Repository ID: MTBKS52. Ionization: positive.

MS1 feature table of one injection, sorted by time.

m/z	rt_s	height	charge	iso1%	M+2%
631.137	56	3.5e1	-	-	-
189.038	56	2.7e1	-	-	-
744.077	57	7.6e1	-	-	-
799.114	57	7.3e1	-	-	-
805.167	57	6.0e1	-	-	-
1201.205	57	6.0e1	-	-	-
185.005	57	5.4e1	-	-	-
314.068	57	3.2e1	-	-	-
305.126	57	2.8e1	-	-	-
457.006	58	2.8e1	-	-	-
314.970	58	2.7e1	-	-	-
102.050	58	2.1e1	-	-	-
553.051	58	3.7e1	-	-	-
351.066	58	1.4e1	-	-	-
607.082	59	5.4e1	-	-	-
519.003	59	3.1e1	-	-	-
995.029	59	2.5e1	-	-	-
965.162	59	2.4e1	-	-	-
537.065	59	1.9e1	-	-	-
169.012	59	5.3e1	-	-	-
499.110	59	4.4e1	-	-	-
174.886	59	2.8e1	-	-	-
1003.103	59	2.4e1	-	-	-
463.061	60	2.8e1	-	-	-
1101.096	60	2.6e1	-	-	-
805.159	60	2.6e1	-	-	-
1173.083	60	1.5e1	-	-	-
509.025	61	2.4e1	-	-	-
899.064	61	1.9e1	-	-	-
511.095	61	1.6e1	-	-	-
219.020	62	2.6e1	-	-	-
776.095	62	2.3e1	-	-	-
489.197	62	2.6e1	-	-	-
165.061	62	1.5e1	-	-	-
275.993	63	4.1e1	-	-	-
490.176	63	3.7e1	-	-	-
738.131	63	3.5e1	-	-	-
189.036	63	1.9e1	-	-	-
145.043	63	1.8e1	-	-	-
475.171	63	2.0e1	-	-	-
